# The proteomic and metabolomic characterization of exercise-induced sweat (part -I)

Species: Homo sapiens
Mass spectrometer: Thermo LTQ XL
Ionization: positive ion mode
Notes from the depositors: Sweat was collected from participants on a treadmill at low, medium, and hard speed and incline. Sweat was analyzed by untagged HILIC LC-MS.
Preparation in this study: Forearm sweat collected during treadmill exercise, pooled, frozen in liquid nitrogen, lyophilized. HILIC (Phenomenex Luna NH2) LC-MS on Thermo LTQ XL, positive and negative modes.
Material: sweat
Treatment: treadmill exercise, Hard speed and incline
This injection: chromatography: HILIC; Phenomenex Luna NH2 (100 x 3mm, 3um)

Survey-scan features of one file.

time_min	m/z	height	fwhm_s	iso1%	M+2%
0.04	186.858	1.6e5	1	-	-
0.09	90.055	1.4e5	7	-	-
0.11	186.864	1.5e5	3	-	-
0.15	186.873	1.5e5	1	-	-
0.18	72.081	1.6e5	2	-	-
0.21	74.060	1.5e5	3	-	-
0.31	186.884	1.6e5	1	-	-
0.41	186.863	1.5e5	2	-	-
0.49	90.055	1.4e5	6	-	-
0.52	74.060	1.6e5	11	-	-
0.55	186.875	1.5e5	1	-	-
0.56	350.327	2.8e5	1	-	-
0.56	305.268	1.4e5	1	-	-
0.56	322.294	3.7e5	2	-	-
0.56	90.055	1.5e5	5	-	-
0.57	366.320	4.7e5	1	-	-
0.58	382.280	1.1e6	1	27	-
0.58	338.253	8.6e5	1	-	-
0.58	321.226	3.6e5	1	-	-
0.58	163.132	3.0e5	2	-	-
0.58	498.363	2.0e5	1	-	-
0.58	426.305	9.4e5	1	24	-
0.58	470.331	8.9e5	1	28	-
0.58	500.378	3.1e5	2	-	-
0.58	343.209	2.8e5	1	-	-
0.58	542.388	2.6e5	2	-	-
0.58	180.159	2.1e5	1	-	-
0.58	387.235	1.7e5	1	-	-
0.59	514.357	8.4e5	2	-	-
0.59	207.159	1.8e5	1	-	-
0.60	238.120	3.1e5	1	-	-
0.60	251.185	2.2e5	3	-	-
0.62	116.070	1.5e5	3	-	-
0.62	358.243	3.2e5	1	-	-
0.62	314.217	2.4e5	2	-	-
0.62	402.269	2.3e5	1	-	-
0.65	437.235	5.4e5	1	-	-
0.65	511.327	5.3e5	1	46	-
0.65	393.209	5.2e5	1	-	-
0.65	277.105	4.4e5	1	-	-
0.65	321.131	3.7e5	1	-	-
0.65	481.259	3.4e5	1	-	-
0.65	401.262	3.3e5	1	-	-
0.65	365.156	2.8e5	1	-	-
0.65	497.234	2.5e5	1	-	-
0.65	300.201	1.3e7	1	15	2
0.65	344.227	8.7e6	1	14	3
0.65	388.253	8.3e6	1	19	3
0.65	432.280	7.0e6	1	20	-
0.65	476.305	5.4e6	1	21	-
0.65	283.175	3.5e6	1	13	-
0.65	520.331	3.2e6	1	22	-
0.65	305.157	1.9e6	1	15	-
0.65	445.287	1.1e6	1	35	-
0.65	327.201	9.0e5	1	-	-
0.65	467.300	8.4e5	1	46	-
0.65	423.273	8.4e5	1	47	-
0.65	328.232	5.2e5	4	-	-
0.65	489.312	5.1e5	1	-	-
0.65	349.182	4.7e5	1	-	-
0.65	371.227	3.1e5	1	-	-
0.66	239.149	1.0e7	2	11	-
0.66	256.175	9.8e6	2	11	-
0.66	261.131	3.9e6	1	12	-
0.66	144.982	2.0e5	3	-	-
0.66	195.122	5.6e6	3	9	-
0.66	230.248	3.3e6	1	17	-
0.66	212.149	2.5e6	3	7	-
0.66	284.207	1.7e6	4	13	-
0.66	177.102	2.5e5	2	-	-
0.66	217.104	1.4e6	2	-	-
0.66	130.159	1.2e6	1	-	-
0.67	185.128	1.9e5	5	-	-
0.67	240.180	7.2e5	4	-	-
0.67	107.966	1.9e5	3	-	-
0.68	363.285	1.4e5	3	-	-
0.72	116.070	1.8e5	4	-	-
0.73	186.874	1.5e5	1	-	-
0.75	197.103	1.6e5	5	-	-
0.76	161.032	3.3e5	4	-	-
0.76	74.060	1.4e5	5	-	-
0.78	139.050	3.9e7	4	7	-
0.78	121.039	3.8e6	4	8	-
0.85	116.070	1.9e5	18	-	-
0.85	186.882	1.6e5	2	-	-
0.85	90.055	1.5e5	6	-	-
0.86	74.060	1.4e5	5	-	-
0.87	409.156	1.7e5	2	-	-
0.88	186.876	1.6e5	1	-	-
0.89	121.072	4.7e5	2	-	-
0.89	230.248	1.2e6	5	-	-
0.89	102.066	2.8e5	4	-	-
0.90	79.989	1.2e6	5	-	-
0.90	231.251	1.9e5	4	-	-
0.90	61.039	6.2e6	5	-	-
0.90	78.066	4.3e5	4	-	-
0.91	64.016	1.2e7	4	2	-
0.91	105.042	2.1e6	4	-	-
0.91	427.161	1.6e5	4	-	-
0.91	186.862	1.4e5	2	-	-
0.93	186.881	1.6e5	1	-	-
0.97	212.150	1.4e5	7	-	-
0.98	239.149	1.4e5	7	-	-
0.99	74.060	1.8e5	18	-	-
1.03	162.149	4.3e5	4	-	-
1.03	217.104	2.1e5	4	-	-
1.04	256.175	1.6e5	4	-	-
1.04	261.130	1.8e5	6	-	-
1.05	102.127	1.5e5	8	-	-
1.07	186.873	1.6e5	2	-	-
1.08	235.119	9.5e5	5	-	-
1.09	163.123	4.7e6	4	11	-
1.10	139.050	3.1e7	4	7	-
1.11	83.060	1.5e5	7	-	-
1.12	186.870	1.6e5	1	-	-
1.12	178.143	2.3e5	2	-	-
1.14	227.125	5.0e5	2	-	-
1.14	136.048	2.4e5	2	-	-
1.15	114.066	2.1e6	3	6	-
1.15	118.122	2.8e5	2	-	-
1.15	343.295	5.2e5	8	-	-
1.15	118.086	4.3e5	5	-	-
1.16	326.217	1.8e5	1	-	-
1.17	90.055	3.1e5	4	-	-
1.18	116.070	2.6e5	4	-	-
1.18	457.313	1.9e5	1	-	-
1.18	132.102	7.2e5	10	-	-
1.18	132.138	3.0e5	3	-	-
1.21	74.096	5.2e6	3	6	-
1.28	104.107	1.9e7	2	5	-
1.33	134.117	4.4e6	2	7	-
1.38	150.112	1.1e6	2	-	-
1.38	301.285	1.6e5	5	-	-
1.41	283.050	1.6e5	6	-	-
1.42	164.128	5.5e5	2	-	-
1.42	120.102	5.6e5	2	-	-
1.42	90.091	1.6e6	2	-	-
1.44	179.040	6.2e5	5	-	-
1.44	285.047	3.4e5	2	-	-
1.44	287.044	1.8e5	5	-	-
1.50	177.043	7.1e5	6	-	-
1.50	283.049	1.6e5	5	-	-
1.52	181.037	2.0e5	11	-	-
1.52	287.044	1.7e5	3	-	-
1.60	104.107	2.3e5	9	-	-
1.68	186.882	1.4e5	2	-	-
1.68	87.091	1.4e5	4	-	-
1.68	74.060	1.4e5	7	-	-
1.70	217.104	1.9e5	12	-	-
1.73	74.060	1.6e5	2	-	-
1.73	261.130	1.5e5	5	-	-
1.74	116.070	1.4e5	16	-	-
1.74	246.170	1.9e5	2	-	-
1.76	195.122	1.9e5	27	-	-
1.79	186.875	1.8e5	2	-	-
1.83	88.075	3.0e5	54	-	-
1.85	261.131	1.4e5	2	-	-
1.86	104.107	1.8e5	3	-	-
1.90	106.086	2.2e6	7	-	-
1.92	217.105	1.9e5	3	-	-
1.92	261.131	1.7e5	4	-	-
1.95	104.107	3.3e5	1	-	-
1.98	87.091	1.5e5	17	-	-
2.03	261.132	1.7e5	2	-	-
2.08	231.170	1.9e6	10	16	-
2.11	217.104	1.6e5	8	-	-
2.12	74.060	1.6e5	6	-	-
2.12	104.107	1.4e5	3	-	-
2.12	72.080	1.4e5	2	-	-
2.13	90.091	1.7e5	5	-	-
2.18	186.873	1.7e5	2	-	-
2.18	74.096	1.5e6	74	-	-
2.19	195.122	1.8e5	13	-	-
2.20	87.091	1.4e5	10	-	-
2.23	61.039	1.6e5	12	-	-
2.26	261.132	1.4e5	2	-	-
2.27	126.022	2.4e5	7	-	-
2.28	217.104	2.1e5	2	-	-
2.28	106.086	2.7e5	4	-	-
2.31	104.107	2.4e5	2	-	-
2.37	74.060	1.7e5	10	-	-
2.38	104.107	1.4e5	1	-	-
2.45	100.112	3.5e5	99	-	-
2.45	409.153	1.7e5	9	-	-
2.48	217.104	1.8e5	4	-	-
2.55	116.070	1.7e5	13	-	-
2.56	116.089	1.7e5	9	-	-
2.58	409.153	1.4e5	2	-	-
2.58	182.160	2.0e5	10	-	-
2.62	115.086	2.7e6	14	-	-
2.65	186.880	1.5e5	1	-	-
2.66	217.104	1.8e5	6	-	-
2.70	195.123	1.4e5	1	-	-
2.74	217.104	1.4e5	5	-	-
2.77	409.148	1.4e5	3	-	-
2.79	186.871	1.8e5	4	-	-
2.81	118.086	1.1e6	6	-	-
2.85	133.105	6.7e5	16	-	-
2.85	129.104	5.5e5	8	-	-
2.85	130.050	1.7e5	4	-	-
2.87	176.113	1.0e7	9	-	-
2.87	132.102	9.7e6	17	-	-
2.87	166.086	4.5e6	9	10	-
2.88	186.873	1.5e5	2	-	-
2.88	120.080	2.6e5	11	-	-
2.88	175.109	7.3e5	9	-	-
2.96	427.159	2.7e5	12	-	-
2.97	86.096	8.7e5	17	-	-
2.97	186.865	1.7e5	3	-	-
2.97	116.070	1.7e5	24	-	-
2.99	139.119	1.5e7	18	-	-
2.99	138.116	5.8e5	17	-	-
3.01	90.055	1.4e5	3	-	-
3.02	92.110	1.2e6	18	-	-
3.02	105.042	4.6e5	26	-	-
3.03	186.869	1.5e5	2	-	-
3.06	62.060	4.0e5	11	-	-
3.10	409.150	1.7e5	9	-	-
3.16	186.870	1.6e5	2	-	-
3.19	195.122	1.5e5	7	-	-
3.20	87.091	1.6e5	5	-	-
3.21	186.889	1.4e5	3	-	-
3.21	90.055	1.4e5	3	-	-
3.22	217.104	2.3e5	5	-	-
3.22	104.107	2.1e5	1	-	-
3.23	74.096	1.5e6	34	-	-
3.27	122.081	1.6e5	12	-	-
3.33	409.148	1.6e5	2	-	-
3.36	122.081	1.5e5	4	-	-
3.38	156.072	6.7e6	9	-	-
3.38	150.058	7.3e5	8	-	-
3.38	155.069	3.9e5	7	-	-
3.38	186.875	1.7e5	3	-	-
3.39	158.068	3.2e5	7	-	-
3.40	409.149	1.6e5	4	-	-
3.40	427.160	1.5e5	7	-	-
3.40	109.063	2.0e5	7	-	-
3.42	138.048	3.9e5	7	-	-
3.43	125.937	1.6e5	7	-	-
3.44	204.123	2.0e5	8	-	-
3.45	195.122	1.5e5	12	-	-
3.47	90.055	1.6e5	3	-	-
3.52	74.060	1.3e5	5	-	-
3.52	186.878	1.5e5	2	-	-
3.52	186.869	1.6e5	2	-	-
3.56	87.091	1.4e5	1	-	-
3.57	186.873	1.5e5	3	-	-
3.58	409.151	1.7e5	3	-	-
3.58	206.101	3.5e5	7	-	-
3.60	205.097	2.7e6	8	-	-
3.61	188.070	4.9e5	7	-	-
3.63	72.081	5.7e5	8	-	-
3.63	139.050	4.2e5	1	-	-
3.65	118.086	6.1e6	8	6	-
3.65	124.100	5.3e6	8	-	-
3.66	77.091	4.5e5	8	-	-
3.66	186.880	1.4e5	1	-	-
3.66	123.096	1.6e5	6	-	-
3.67	86.096	1.4e5	6	-	-
3.71	122.084	9.3e6	8	-	-
3.71	116.070	7.0e6	8	-	-
3.71	70.065	2.0e5	10	-	-
3.71	75.075	2.1e5	5	-	-
3.72	121.081	2.6e5	7	-	-
3.73	117.074	3.3e5	8	-	-
3.74	112.895	1.5e5	4	-	-
3.75	186.871	1.6e5	3	-	-
3.79	112.895	1.6e5	6	-	-
3.80	122.924	1.6e6	21	-	-
3.80	206.886	1.0e6	24	-	-
3.81	79.982	1.7e5	2	-	-
3.81	79.997	1.6e5	1	-	-
3.83	124.922	2.4e5	12	-	-
3.85	80.986	1.7e5	27	-	-
3.87	81.988	2.9e6	31	-	-
3.88	79.990	3.5e7	32	2	-
3.89	208.884	2.7e5	11	-	-
3.94	186.873	1.5e5	2	-	-
3.97	290.847	9.1e5	21	-	-
3.97	292.845	2.9e5	18	-	-
3.99	112.895	1.6e5	16	-	-
4.03	90.055	1.4e5	1	-	-
4.04	79.982	1.4e5	1	-	-
4.05	74.060	1.4e5	2	-	-
4.09	79.997	1.7e5	2	-	-
4.16	233.078	1.6e5	2	-	-
4.22	186.867	1.5e5	2	-	-
4.23	192.108	1.1e6	20	-	-
4.27	233.079	1.6e5	12	-	-
4.28	182.081	7.4e5	21	-	-
4.29	186.873	1.4e5	2	-	-
4.30	72.081	1.6e5	5	-	-
4.30	90.055	1.4e5	3	-	-
4.35	86.096	1.5e5	7	-	-
4.40	186.871	1.5e5	3	-	-
4.48	235.166	1.4e5	1	-	-
4.48	174.938	2.0e5	3	-	-
4.48	118.086	1.0e6	5	-	-
4.49	242.925	4.1e5	2	-	-
4.50	216.922	1.8e5	3	-	-
4.51	64.009	2.7e5	2	-	-
4.52	431.914	1.5e5	2	-	-
4.53	64.009	4.5e5	1	-	-
4.53	136.982	3.1e5	8	-	-
4.53	64.030	2.0e5	1	-	-
4.53	64.006	2.9e5	3	-	-
4.54	64.023	3.0e5	3	-	-
4.54	64.003	1.9e5	4	-	-
4.55	363.930	2.2e5	4	-	-
4.56	105.042	2.3e7	20	-	-
4.56	65.019	2.6e6	22	-	-
4.56	228.955	2.1e5	18	-	-
4.56	88.075	1.7e5	9	-	-
4.57	227.955	5.8e5	19	-	-
4.57	64.008	2.9e5	3	-	-
4.57	186.871	1.8e5	2	-	-
4.57	159.967	2.8e5	16	-	-
4.58	64.010	6.7e5	1	-	-
4.59	363.929	2.5e5	12	-	-
4.59	64.027	2.3e5	4	-	-
4.59	64.030	1.6e5	1	-	-
4.59	132.003	2.0e6	19	-	-
4.60	106.045	1.1e6	19	-	-
4.60	122.084	1.5e5	4	-	-
4.60	158.964	1.2e7	23	-	-
4.60	90.976	6.9e6	23	-	-
4.60	199.990	2.5e5	18	-	-
4.61	78.031	1.7e5	7	-	-
4.62	64.016	1.1e8	22	-	-
4.62	226.951	1.5e7	21	-	-
4.62	362.926	3.6e6	20	-	-
4.62	498.900	7.3e5	18	-	-
4.63	60.057	1.4e5	4	-	-
4.64	81.987	1.4e5	2	-	-
4.65	294.939	4.0e6	21	6	-
4.65	65.013	4.6e5	18	-	-
4.65	430.913	1.7e6	20	-	-
4.67	64.009	4.9e5	1	-	-
4.67	64.021	5.3e5	2	-	-
4.67	62.060	1.4e5	1	-	-
4.69	81.988	1.5e5	2	-	-
4.71	78.031	1.5e5	6	-	-
4.71	88.075	1.4e5	2	-	-
4.74	60.057	1.8e5	6	-	-
4.75	64.024	2.2e5	2	-	-
4.75	64.020	7.9e5	3	-	-
4.75	106.039	1.6e5	7	-	-
4.76	81.988	1.4e5	4	-	-
4.76	124.100	1.4e5	3	-	-
4.78	64.024	2.3e5	8	-	-
4.81	106.039	1.5e5	3	-	-
4.82	64.006	1.5e5	2	-	-
4.83	228.956	1.4e5	3	-	-
4.88	498.899	2.7e5	3	-	-
4.92	136.982	1.4e5	3	-	-
4.92	242.927	1.6e5	2	-	-
4.94	242.925	1.8e5	6	-	-
4.95	64.020	2.4e5	1	-	-
4.97	64.010	1.9e5	2	-	-
5.02	115.086	3.0e5	14	-	-
5.02	64.020	2.7e5	1	-	-
5.07	81.988	2.2e5	20	-	-
5.07	64.020	1.5e5	2	-	-
5.11	87.091	1.7e5	10	-	-
5.16	139.119	2.6e5	5	-	-
5.18	164.029	2.3e5	7	-	-
5.26	120.065	2.9e5	8	-	-
5.26	106.046	1.5e5	5	-	-
5.28	125.076	1.7e5	5	-	-
5.28	86.096	1.4e5	5	-	-
5.40	162.112	4.4e5	6	-	-
5.42	186.883	1.4e5	3	-	-
5.45	186.872	1.6e5	2	-	-
5.46	134.019	2.1e5	4	-	-
5.46	90.055	3.9e6	5	4	-
5.46	94.062	1.1e6	4	-	-
5.49	186.867	1.4e5	2	-	-
5.62	195.122	1.5e5	5	-	-
5.66	72.080	1.5e5	4	-	-
5.73	186.863	1.5e5	2	-	-
5.73	132.076	2.5e5	3	-	-
5.75	150.013	3.4e5	6	-	-
5.75	106.049	1.5e6	4	-	-
5.75	81.988	1.4e5	2	-	-
5.77	133.060	7.7e5	3	-	-
5.77	110.057	1.6e5	2	-	-
5.79	177.025	1.6e5	4	-	-
5.80	147.076	3.0e5	3	-	-
5.87	247.140	1.9e5	3	-	-
5.88	186.879	1.5e5	1	-	-
5.91	115.086	1.7e5	13	-	-
5.91	81.988	2.0e5	4	-	-
5.91	76.039	8.9e5	3	-	-
5.92	79.043	1.8e5	3	-	-
5.93	116.070	2.3e5	23	-	-
6.01	124.087	1.4e5	3	-	-
6.05	75.100	1.5e5	7	-	-
6.05	139.119	1.4e5	2	-	-
6.06	267.110	2.3e5	2	-	-
6.06	124.087	1.7e5	2	-	-
